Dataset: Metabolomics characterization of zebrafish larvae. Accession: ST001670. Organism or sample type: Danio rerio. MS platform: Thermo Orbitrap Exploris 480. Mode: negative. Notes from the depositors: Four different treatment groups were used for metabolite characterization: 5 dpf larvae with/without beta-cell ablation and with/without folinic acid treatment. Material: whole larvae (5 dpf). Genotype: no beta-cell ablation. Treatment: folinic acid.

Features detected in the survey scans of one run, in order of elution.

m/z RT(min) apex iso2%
126.965 0.26 3.9e5 -
120.032 0.26 2.1e5 -
93.021 0.26 9.5e4 -
80.002 0.26 8.4e4 -
120.032 0.35 1.6e5 -
126.965 0.52 3.5e5 -
93.021 0.52 9.0e4 -
80.002 0.52 6.9e4 -
80.002 0.61 5.8e4 -
126.965 0.68 3.3e5 -
120.032 0.68 2.2e5 -
93.021 0.68 7.7e4 -
80.002 0.68 6.5e4 -
93.021 0.76 7.5e4 -
93.021 0.84 9.3e4 -
80.002 0.84 7.9e4 -
126.965 0.85 4.2e5 -
120.032 0.85 2.3e5 -
93.021 0.88 6.2e4 -
126.965 1.02 3.2e5 -
120.032 1.02 2.2e5 -
98.025 1.03 5.6e5 -
117.020 1.03 2.0e5 -
92.012 1.03 1.8e5 -
111.009 1.03 6.2e4 -
172.958 1.08 3.4e5 -
96.960 1.08 3.3e5 -
127.001 1.08 3.3e5 -
134.047 1.08 2.8e5 -
121.033 1.08 2.8e5 -
112.052 1.08 2.0e5 -
272.883 1.08 1.9e5 -
115.921 1.08 1.9e5 -
203.056 1.08 1.8e5 -
195.906 1.08 1.3e5 -
87.009 1.08 1.3e5 -
165.041 1.08 1.2e5 -
182.009 1.08 1.2e5 -
94.981 1.08 7.9e4 -
259.819 1.08 7.0e4 -
485.069 1.08 5.9e4 -
196.073 1.08 5.8e4 -
164.957 1.08 5.5e4 -
117.929 1.09 5.5e5 -
229.051 1.09 3.9e5 -
100.934 1.09 2.9e5 -
144.923 1.09 2.6e5 -
114.934 1.09 2.5e5 -
397.108 1.09 2.1e5 -
137.024 1.09 1.5e5 -
151.040 1.09 1.5e5 -
250.064 1.09 8.7e4 -
115.004 1.09 8.4e4 -
85.030 1.09 6.8e4 -
180.067 1.09 6.6e4 -
165.019 1.09 6.6e4 -
227.072 1.09 6.5e4 -
123.902 1.09 6.1e4 -
501.135 1.09 6.1e4 -
115.076 1.09 5.7e4 -
156.001 1.09 5.5e4 -
265.075 1.10 3.6e5 -
227.202 1.10 1.6e5 -
236.870 1.10 1.4e5 -
157.123 1.10 1.1e5 -
105.019 1.10 9.9e4 -
253.217 1.10 8.0e4 -
279.233 1.10 7.5e4 -
241.217 1.10 5.6e4 -
641.091 1.11 3.1e5 18
179.038 1.11 1.6e5 -
282.252 1.11 1.4e5 -
91.004 1.11 1.1e5 -
846.622 1.11 8.1e4 -
199.170 1.11 7.5e4 -
160.935 1.13 3.5e5 -
165.023 1.13 1.6e5 -
119.017 1.13 8.5e4 -
137.892 1.13 8.4e4 -
161.045 1.13 5.7e4 -
120.032 1.15 1.9e5 -
93.009 1.15 1.5e5 -
251.059 1.16 2.8e5 -
334.798 1.16 2.7e5 -
191.108 1.16 2.0e5 -
88.004 1.16 1.9e5 -
832.607 1.16 1.2e5 -
380.842 1.16 9.2e4 -
376.844 1.16 7.4e4 -
162.982 1.16 6.6e4 -
287.036 1.16 5.5e4 -
340.796 1.17 4.5e5 -
337.796 1.17 2.9e5 -
339.796 1.17 2.4e5 -
118.918 1.17 2.3e5 -
336.796 1.17 1.9e5 -
342.798 1.17 1.7e5 -
202.091 1.19 6.4e4 -
112.986 1.20 4.6e5 -
120.032 1.20 2.1e5 -
